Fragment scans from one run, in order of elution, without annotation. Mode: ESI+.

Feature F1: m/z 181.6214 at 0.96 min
[105.037,47]
[115.968,40]
[119.086,49]
[137.130,33]
[139.984,36]
[141.106,35]
[141.959,100]
[145.000,46]
[155.068,47]
[156.075,40]
[159.969,49]
[163.939,44]
[170.903,12]
[171.934,34]

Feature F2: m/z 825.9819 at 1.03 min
[205.823,5]
[305.254,35]
[338.208,33]
[353.974,38]
[393.010,5]
[410.261,25]
[483.249,10]
[543.147,40]
[560.198,19]
[567.106,42]
[579.857,23]
[622.190,26]
[666.209,44]
[705.559,5]
[714.160,23]
[733.833,47]
[789.876,36]
[822.048,33]
[823.024,22]
[825.985,100]

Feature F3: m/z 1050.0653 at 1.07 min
[89.995,14]
[114.104,26]
[129.050,100]
[132.115,30]
[249.153,26]
[460.734,12]
[505.953,24]
[636.284,17]
[662.692,10]
[729.432,24]
[744.220,27]
[907.614,28]
[944.007,20]
[990.986,16]
[1003.013,23]
[1013.528,11]
[1038.349,19]
[1046.009,19]

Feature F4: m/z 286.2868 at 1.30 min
[99.089,55]
[103.081,95]
[113.059,80]
[121.102,100]
[125.092,68]
[135.118,46]
[135.965,78]
[145.120,82]
[150.137,68]
[171.174,55]
[173.152,60]
[174.122,62]
[187.165,54]
[192.186,77]
[199.065,54]
[203.031,55]
[203.958,83]
[208.023,63]
[215.041,68]
[229.070,72]
[242.941,49]
[243.053,74]
[243.229,80]
[245.104,62]
[259.015,88]
[270.102,74]
[278.897,54]
[284.297,55]

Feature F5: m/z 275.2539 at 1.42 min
[105.000,22]
[150.915,35]
[168.922,39]
[193.988,44]
[197.086,34]
[201.198,34]
[211.061,50]
[225.009,35]
[229.067,31]
[229.911,42]
[236.943,42]
[244.935,34]
[245.094,32]
[255.230,26]
[257.244,100]
[258.257,53]
[260.281,21]

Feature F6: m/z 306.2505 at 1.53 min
[125.883,45]
[128.016,46]
[149.132,51]
[184.916,43]
[230.086,80]
[244.062,9]
[245.048,61]
[245.886,52]
[245.933,70]
[246.201,52]
[251.901,81]
[263.855,100]
[263.917,57]
[266.063,17]
[286.286,67]
[291.085,36]
[295.188,32]
[304.202,54]
[304.264,62]
[306.247,65]

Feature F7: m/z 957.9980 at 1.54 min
[291.234,56]
[467.684,19]
[468.989,9]
[538.443,41]
[552.251,63]
[555.749,65]
[658.342,94]
[661.796,84]
[668.542,50]
[674.201,68]
[710.879,57]
[738.171,37]
[744.904,71]
[757.223,19]
[805.927,75]
[812.932,57]
[818.505,62]
[829.461,57]
[859.126,81]
[866.376,66]
[868.660,100]
[906.973,66]
[913.946,84]
[938.979,50]
[949.014,37]
[957.986,96]

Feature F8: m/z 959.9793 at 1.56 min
[187.969,32]
[267.106,23]
[272.956,31]
[300.795,7]
[305.769,30]
[359.311,3]
[436.824,21]
[443.542,15]
[469.924,21]
[527.094,23]
[565.847,39]
[587.989,22]
[622.140,28]
[764.486,3]
[768.655,21]
[773.499,28]
[780.407,20]
[780.579,17]
[844.052,22]
[860.870,23]
[875.374,10]
[885.637,17]
[911.219,28]
[958.009,28]
[958.134,10]
[959.973,100]

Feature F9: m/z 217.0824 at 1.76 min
[82.870,87]
[116.885,96]
[116.960,66]
[117.072,76]
[122.017,90]
[135.097,28]
[139.958,69]
[171.992,61]
[173.076,85]
[177.943,70]
[178.926,58]
[179.139,51]
[185.961,70]
[194.937,91]
[199.945,49]
[215.082,73]
[215.143,100]

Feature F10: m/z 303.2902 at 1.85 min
[79.021,33]
[116.077,27]
[139.089,31]
[141.026,31]
[149.015,18]
[153.088,40]
[156.093,18]
[179.970,27]
[211.069,23]
[229.073,34]
[237.871,31]
[248.227,22]
[265.859,28]
[275.063,25]
[276.705,38]
[279.984,25]
[284.173,31]
[285.280,100]
[286.275,28]
[301.137,31]

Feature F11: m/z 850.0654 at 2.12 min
[170.919,20]
[266.336,28]
[310.366,18]
[418.667,39]
[443.090,31]
[455.735,17]
[530.772,43]
[538.553,46]
[561.691,24]
[583.983,24]
[665.055,23]
[677.531,50]
[694.791,18]
[711.240,24]
[725.414,36]
[754.669,17]
[755.379,33]
[766.253,26]
[779.129,25]
[788.920,31]
[799.722,34]
[801.455,25]
[808.002,100]
[809.002,31]
[810.060,18]
[831.571,18]
[838.491,32]
[848.085,35]

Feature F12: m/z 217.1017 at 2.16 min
[104.924,19]
[106.883,3]
[114.957,14]
[130.088,22]
[137.018,20]
[137.822,24]
[151.062,12]
[153.179,25]
[156.961,20]
[162.988,16]
[165.062,11]
[169.085,18]
[179.093,24]
[181.047,21]
[181.784,13]
[194.939,23]
[213.071,22]
[215.126,17]
[217.105,100]

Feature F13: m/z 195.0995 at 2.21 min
[75.024,6]
[75.050,19]
[110.918,15]
[113.044,21]
[117.063,26]
[133.084,23]
[140.870,10]
[140.910,15]
[153.024,22]
[154.039,22]
[156.963,17]
[163.965,18]
[171.049,8]
[174.973,22]
[175.033,21]
[180.870,16]
[193.078,14]
[193.116,24]
[195.099,100]

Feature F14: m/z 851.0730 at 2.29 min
[118.131,24]
[172.830,19]
[281.003,23]
[441.154,19]
[467.852,19]
[468.123,16]
[468.485,12]
[476.709,19]
[481.794,26]
[503.960,18]
[527.290,16]
[552.925,24]
[603.084,24]
[646.743,30]
[664.111,21]
[670.384,24]
[689.720,13]
[690.802,25]
[699.150,33]
[701.460,32]
[710.073,17]
[717.348,15]
[735.709,24]
[807.992,100]
[808.102,26]
[808.991,26]
[838.525,13]
[851.070,14]

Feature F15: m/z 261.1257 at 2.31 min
[91.966,60]
[100.997,100]
[139.009,51]
[146.983,69]
[167.841,92]
[197.056,52]
[197.089,40]
[221.071,75]
[221.956,80]
[222.027,57]
[234.028,95]
[244.945,83]
[259.256,66]

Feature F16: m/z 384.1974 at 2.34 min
[126.979,14]
[190.997,21]
[211.058,44]
[216.060,39]
[220.049,47]
[229.103,35]
[230.086,45]
[294.843,5]
[295.206,63]
[321.209,100]
[336.176,36]
[336.217,41]
[339.226,58]
[341.133,46]
[367.211,49]

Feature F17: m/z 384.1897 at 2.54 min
[137.165,33]
[172.987,25]
[185.157,28]
[194.118,30]
[209.083,35]
[230.068,33]
[238.114,31]
[246.060,29]
[249.052,43]
[280.873,35]
[284.827,30]
[287.172,41]
[288.109,25]
[294.269,32]
[295.202,100]
[297.201,48]
[301.129,32]
[313.204,37]
[321.210,29]
[326.191,24]
[337.189,40]
[339.229,22]
[344.163,30]
[356.985,46]
[357.232,43]
[363.197,27]
[381.305,19]
[384.192,31]

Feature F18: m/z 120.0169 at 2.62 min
[82.902,44]
[101.015,50]
[104.008,32]
[111.953,40]
[112.980,33]
[114.910,39]
[116.934,40]
[120.018,100]

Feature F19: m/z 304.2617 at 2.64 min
[168.904,32]
[201.170,22]
[209.057,34]
[222.107,9]
[223.101,29]
[223.993,16]
[224.112,12]
[225.099,43]
[237.880,41]
[245.023,17]
[247.091,34]
[256.917,40]
[267.161,30]
[268.877,15]
[277.026,37]
[279.921,11]
[285.284,100]
[285.317,14]
[287.054,27]
[295.109,33]
[297.980,39]

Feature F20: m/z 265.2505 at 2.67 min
[109.099,35]
[111.113,31]
[155.063,30]
[157.972,37]
[177.951,31]
[198.908,28]
[204.851,22]
[214.080,17]
[219.244,4]
[228.959,34]
[244.195,25]
[245.044,30]
[248.252,30]
[251.169,51]
[256.155,29]
[263.187,28]
[265.251,100]

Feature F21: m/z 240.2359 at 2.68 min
[99.026,92]
[142.981,68]
[162.938,77]
[180.064,54]
[194.215,40]
[197.022,63]
[199.973,72]
[203.876,65]
[218.241,88]
[221.236,83]
[223.886,34]
[232.072,100]

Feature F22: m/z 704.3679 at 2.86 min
[173.003,42]
[204.089,35]
[286.030,49]
[336.177,46]
[342.269,57]
[342.417,16]
[399.210,42]
[422.072,50]
[431.052,45]
[458.665,62]
[459.134,54]
[485.653,56]
[490.002,35]
[508.121,8]
[533.902,14]
[534.876,31]
[547.908,34]
[549.287,32]
[573.171,35]
[621.188,43]
[623.485,38]
[625.712,27]
[655.874,52]
[661.229,46]
[665.229,38]
[666.019,28]
[677.054,100]

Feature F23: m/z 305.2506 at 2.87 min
[137.848,95]
[142.838,61]
[160.930,75]
[167.082,100]
[190.047,64]
[201.119,46]
[206.877,90]
[223.868,79]
[229.064,38]
[235.170,80]
[245.051,71]
[245.898,100]
[249.027,49]
[266.112,51]
[267.929,67]
[285.275,72]
[285.828,69]
[286.286,93]
[287.289,75]
[288.930,69]
[303.225,87]

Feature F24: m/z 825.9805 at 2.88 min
[345.741,10]
[433.948,100]
[435.827,80]
[502.069,69]
[502.229,54]
[509.786,42]
[522.538,88]
[535.429,78]
[542.090,49]
[548.057,49]
[559.864,90]
[621.639,81]
[651.217,73]
[693.948,53]
[724.573,63]
[731.249,64]
[744.247,47]
[746.826,44]
[747.424,64]
[766.682,98]
[779.324,58]

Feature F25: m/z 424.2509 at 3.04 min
[93.060,57]
[111.871,7]
[239.087,51]
[241.075,65]
[265.765,40]
[283.027,53]
[283.128,66]
[293.107,58]
[295.186,48]
[321.210,100]
[331.207,60]
[334.000,43]
[335.159,42]
[341.196,38]
[355.191,38]
[356.207,71]
[376.991,22]
[378.990,46]
[400.295,20]

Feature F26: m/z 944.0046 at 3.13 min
[341.971,8]
[350.983,10]
[368.993,27]
[380.242,12]
[383.974,12]
[411.136,17]
[447.123,19]
[472.112,19]
[508.691,14]
[509.319,17]
[522.060,17]
[563.219,9]
[628.891,13]
[635.397,12]
[637.082,13]
[652.933,19]
[655.839,11]
[657.714,11]
[714.399,14]
[744.209,11]
[754.346,18]
[799.666,16]
[807.350,23]
[841.090,21]
[877.199,20]
[922.009,11]
[934.639,16]
[944.005,100]

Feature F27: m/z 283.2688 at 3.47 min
[118.057,44]
[119.028,30]
[135.121,38]
[136.123,50]
[145.103,33]
[153.125,44]
[167.143,45]
[177.161,43]
[177.179,36]
[209.190,55]
[221.136,26]
[226.064,38]
[226.228,46]
[239.134,43]
[240.875,26]
[241.220,39]
[243.233,39]
[245.231,41]
[247.245,100]
[248.252,26]
[258.903,32]
[262.191,60]
[265.221,49]
[265.253,72]
[266.265,47]
[266.966,35]
[281.257,45]
[283.266,33]

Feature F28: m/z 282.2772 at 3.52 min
[75.891,28]
[111.082,35]
[115.075,37]
[124.936,28]
[139.111,25]
[153.133,36]
[157.101,25]
[161.132,34]
[176.923,22]
[181.159,65]
[186.187,14]
[198.045,33]
[199.172,60]
[199.917,18]
[201.839,31]
[209.194,38]
[218.200,39]
[227.196,43]
[241.109,40]
[247.129,25]
[247.160,35]
[247.257,27]
[249.156,30]
[259.086,21]
[264.182,35]
[265.252,100]
[266.264,34]
[282.280,65]

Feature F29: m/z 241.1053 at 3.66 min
[89.125,97]
[131.088,86]
[133.102,86]
[147.089,89]
[151.059,53]
[155.038,73]
[172.859,94]
[172.885,20]
[175.039,53]
[181.040,54]
[195.067,81]
[197.044,60]
[197.078,57]
[200.105,77]
[203.090,100]
[218.079,76]
[219.117,74]
[220.108,66]
[221.082,34]
[229.100,36]
[230.986,39]
[238.940,57]
[239.100,91]
[239.152,60]
[241.109,61]

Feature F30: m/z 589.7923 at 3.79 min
[84.036,37]
[95.068,34]
[140.108,33]
[230.188,40]
[238.163,33]
[244.285,44]
[263.274,37]
[272.214,36]
[291.815,37]
[331.182,33]
[343.194,33]
[356.313,31]
[361.205,54]
[362.197,57]
[368.180,37]
[383.177,33]
[399.146,33]
[405.149,37]
[418.159,43]
[543.239,35]
[560.269,40]
[570.266,35]
[572.281,37]
[573.290,34]
[573.804,44]
[577.260,100]
[578.284,38]
[589.789,46]

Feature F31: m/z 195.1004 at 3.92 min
[92.899,33]
[108.893,56]
[114.904,43]
[136.969,26]
[140.950,63]
[153.036,45]
[163.059,53]
[170.963,56]
[171.052,52]
[173.998,50]
[174.976,61]
[175.039,28]
[175.118,56]
[193.061,43]
[195.098,100]

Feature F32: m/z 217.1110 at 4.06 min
[109.965,62]
[120.995,54]
[127.978,47]
[139.110,57]
[140.952,53]
[146.116,47]
[155.993,51]
[186.926,59]
[193.127,41]
[197.114,34]
[199.012,62]
[203.056,36]
[215.128,100]

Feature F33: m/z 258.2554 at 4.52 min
[123.080,82]
[155.184,32]
[156.110,58]
[169.018,68]
[173.149,85]
[177.118,98]
[179.003,50]
[215.088,94]
[220.884,67]
[229.143,85]
[235.793,24]
[238.075,100]
[238.141,38]
[239.140,41]
[239.238,53]
[241.205,67]
[243.146,70]
[258.252,89]

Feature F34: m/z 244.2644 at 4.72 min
[86.070,10]
[97.010,9]
[97.100,9]
[97.995,11]
[101.947,7]
[106.007,11]
[115.955,9]
[123.916,8]
[124.018,8]
[158.961,9]
[160.985,8]
[167.177,11]
[173.988,11]
[188.924,13]
[191.921,11]
[193.116,12]
[194.065,12]
[198.995,11]
[200.178,11]
[202.074,7]
[218.958,12]
[227.187,9]
[229.084,13]
[231.930,7]
[235.112,16]
[241.100,8]
[242.232,6]
[244.263,100]

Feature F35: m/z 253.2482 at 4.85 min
[86.938,14]
[105.033,34]
[115.962,35]
[117.915,14]
[122.023,34]
[130.981,36]
[149.059,36]
[152.950,30]
[153.127,24]
[163.146,23]
[169.979,26]
[183.911,35]
[190.884,29]
[193.977,24]
[206.983,38]
[207.828,11]
[211.989,40]
[212.053,27]
[219.203,32]
[226.213,10]
[233.126,39]
[235.103,48]
[236.955,37]
[237.148,29]
[238.835,38]
[251.125,100]

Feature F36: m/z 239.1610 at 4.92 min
[96.089,19]
[110.975,18]
[117.960,20]
[124.117,17]
[133.089,23]
[137.134,22]
[143.991,20]
[149.030,25]
[152.950,19]
[158.966,19]
[159.084,27]
[173.003,24]
[179.069,21]
[190.088,32]
[194.809,22]
[200.998,21]
[204.948,20]
[209.054,20]
[216.151,26]
[217.079,16]
[221.118,19]
[222.000,17]
[222.183,24]
[224.219,22]
[228.751,29]
[237.062,21]
[237.237,24]
[239.160,100]

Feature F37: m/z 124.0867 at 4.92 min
[93.024,32]
[97.027,32]
[100.016,20]
[102.067,41]
[107.077,21]
[110.889,12]
[110.935,13]
[120.918,36]
[122.096,48]
[124.088,100]

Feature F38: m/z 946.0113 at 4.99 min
[229.130,30]
[301.095,29]
[384.189,26]
[565.265,28]
[633.192,25]
[633.328,51]
[641.734,26]
[658.066,21]
[663.307,25]
[668.182,22]
[688.086,33]
[703.289,26]
[705.956,49]
[725.216,34]
[750.903,26]
[792.830,28]
[803.230,27]
[820.105,24]
[844.335,31]
[845.416,22]
[865.556,24]
[865.656,30]
[874.191,37]
[881.487,23]
[890.047,26]
[900.694,35]
[906.427,28]
[943.993,100]

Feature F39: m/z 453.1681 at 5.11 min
[126.990,14]
[142.095,16]
[145.041,12]
[176.954,13]
[181.872,16]
[205.926,17]
[246.098,19]
[250.933,12]
[255.007,13]
[269.272,20]
[274.068,12]
[285.285,18]
[304.844,12]
[321.219,23]
[336.863,13]
[339.223,15]
[340.219,14]
[342.777,12]
[359.700,13]
[374.685,15]
[382.203,20]
[382.343,12]
[396.278,20]
[400.785,20]
[405.994,12]
[437.173,20]
[445.954,18]
[453.166,100]

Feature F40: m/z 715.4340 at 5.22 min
[283.167,49]
[284.173,54]
[292.848,47]
[295.171,59]
[305.115,61]
[351.065,42]
[360.749,48]
[390.019,46]
[408.965,45]
[419.942,64]
[425.212,50]
[437.197,100]
[448.975,41]
[459.356,42]
[491.297,59]
[542.086,44]
[549.287,61]
[573.361,49]
[589.799,61]
[615.076,43]
[618.430,59]
[637.288,41]
[654.103,42]
[654.627,44]
[655.986,43]
[680.490,63]
[697.326,42]
[711.871,62]

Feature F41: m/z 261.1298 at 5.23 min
[78.989,31]
[98.074,37]
[98.947,33]
[107.089,31]
[134.059,36]
[134.938,22]
[135.085,42]
[148.882,31]
[149.110,52]
[180.959,48]
[181.058,8]
[195.993,29]
[197.044,29]
[200.063,30]
[209.132,46]
[219.097,8]
[219.120,33]
[221.165,37]
[241.106,49]
[245.228,39]
[245.883,33]
[258.161,35]
[259.022,31]
[259.105,42]
[259.175,43]
[261.133,100]

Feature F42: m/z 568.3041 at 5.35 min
[143.870,31]
[336.039,48]
[341.236,33]
[382.277,33]
[420.293,37]
[431.044,41]
[434.142,33]
[437.197,100]
[438.197,34]
[438.226,31]
[439.503,35]
[454.161,32]
[458.099,35]
[472.190,38]
[475.207,37]
[475.294,33]
[491.191,47]
[500.572,37]
[504.961,39]
[523.661,58]
[530.502,43]
[533.497,56]
[537.511,39]
[539.505,50]
[540.498,39]
[540.563,33]
[550.519,40]
[560.490,49]

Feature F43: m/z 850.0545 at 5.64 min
[189.028,28]
[201.780,26]
[302.979,47]
[393.428,29]
[407.771,43]
[472.748,28]
[518.263,30]
[552.074,41]
[571.548,27]
[575.883,45]
[632.032,29]
[645.676,27]
[684.507,42]
[697.384,37]
[706.352,43]
[717.337,27]
[721.172,26]
[730.996,34]
[739.658,30]
[748.953,51]
[780.729,52]
[793.995,54]
[795.043,27]
[807.780,40]
[807.995,62]
[808.475,44]
[848.281,28]
[850.046,100]

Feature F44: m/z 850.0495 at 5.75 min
[362.228,36]
[380.160,30]
[383.869,32]
[396.314,33]
[407.735,39]
[439.276,30]
[475.251,29]
[486.868,29]
[566.950,33]
[567.206,28]
[583.978,28]
[601.049,34]
[603.348,27]
[610.477,33]
[619.088,31]
[621.495,39]
[653.060,28]
[658.623,33]
[671.049,27]
[703.632,36]
[712.221,35]
[719.048,32]
[724.793,41]
[745.327,31]
[781.707,42]
[785.521,34]
[807.997,100]
[850.045,45]

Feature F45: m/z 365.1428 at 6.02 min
[109.938,95]
[120.993,63]
[134.942,75]
[135.035,100]
[156.175,82]
[167.174,94]
[181.087,100]
[185.149,74]
[229.079,86]
[235.210,69]
[238.249,63]
[262.081,95]
[269.109,89]
[274.141,66]
[304.265,85]
[305.053,77]
[306.158,66]
[314.942,97]
[321.206,71]
[327.208,68]
[332.105,69]
[332.185,95]
[340.032,71]
[345.830,69]
[349.226,72]
[363.152,77]
[363.245,78]
[363.285,75]

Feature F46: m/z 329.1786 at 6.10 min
[145.127,40]
[156.080,47]
[157.899,45]
[211.064,38]
[225.950,55]
[229.103,50]
[240.273,49]
[253.225,56]
[263.200,37]
[269.899,41]
[269.977,40]
[270.098,44]
[272.979,38]
[282.265,45]
[284.267,100]
[285.274,48]
[285.754,41]
[291.078,38]
[291.196,43]
[305.901,61]
[307.060,38]
[318.954,46]
[321.909,36]
[327.086,43]
[327.133,51]
[327.259,38]
[327.286,55]
[327.327,54]

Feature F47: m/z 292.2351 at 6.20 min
[127.019,28]
[128.138,36]
[143.110,45]
[176.896,42]
[205.216,48]
[209.031,48]
[211.995,40]
[215.952,38]
[219.171,39]
[220.177,46]
[222.914,49]
[226.893,43]
[229.046,35]
[240.973,37]
[243.115,38]
[249.919,45]
[249.988,37]
[250.058,42]
[250.976,64]
[251.194,42]
[251.983,52]
[252.975,40]
[256.063,34]
[261.177,38]
[267.207,32]
[269.008,48]
[272.181,31]
[292.233,100]

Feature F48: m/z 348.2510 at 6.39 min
[115.134,59]
[121.102,65]
[142.121,55]
[151.936,52]
[164.151,59]
[170.189,55]
[173.207,50]
[177.818,74]
[198.182,48]
[223.232,63]
[227.742,54]
[231.064,68]
[235.027,100]
[245.023,48]
[245.128,63]
[282.760,54]
[291.234,52]
[294.075,70]
[303.159,89]
[303.242,62]
[304.303,50]
[305.240,59]
[307.259,61]
[309.911,52]
[325.093,80]
[341.398,73]
[345.282,63]
[346.096,57]

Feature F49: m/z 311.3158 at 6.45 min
[91.064,47]
[102.970,43]
[115.049,35]
[135.044,43]
[161.097,44]
[198.076,54]
[199.063,42]
[203.953,32]
[208.853,22]
[210.859,20]
[213.181,22]
[219.173,45]
[220.870,54]
[225.126,47]
[237.120,51]
[246.232,43]
[248.014,31]
[248.839,37]
[253.001,43]
[255.134,37]
[257.220,54]
[288.113,36]
[309.146,100]

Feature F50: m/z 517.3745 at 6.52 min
[174.905,35]
[278.027,31]
[283.198,26]
[284.035,36]
[285.099,27]
[294.068,29]
[299.805,30]
[307.224,26]
[328.004,32]
[343.105,26]
[371.163,33]
[384.087,29]
[388.046,28]
[401.219,26]
[429.950,28]
[430.908,28]
[436.209,26]
[450.358,31]
[458.146,34]
[467.099,33]
[475.186,26]
[476.227,27]
[483.503,29]
[484.171,26]
[500.991,35]
[514.433,36]
[514.805,26]
[517.380,100]

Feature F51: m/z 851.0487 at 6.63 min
[190.030,51]
[299.248,48]
[338.153,57]
[357.150,37]
[405.982,50]
[414.292,46]
[525.109,37]
[568.248,32]
[582.965,53]
[586.061,37]
[611.953,33]
[617.174,39]
[659.920,36]
[685.116,34]
[688.848,44]
[701.228,42]
[711.643,41]
[721.145,36]
[726.459,39]
[740.821,41]
[747.729,47]
[764.778,36]
[776.483,34]
[808.005,100]
[808.085,47]
[809.007,53]
[814.192,40]
[815.157,42]

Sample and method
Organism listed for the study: Homo sapiens
Acquired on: maXis
Preparation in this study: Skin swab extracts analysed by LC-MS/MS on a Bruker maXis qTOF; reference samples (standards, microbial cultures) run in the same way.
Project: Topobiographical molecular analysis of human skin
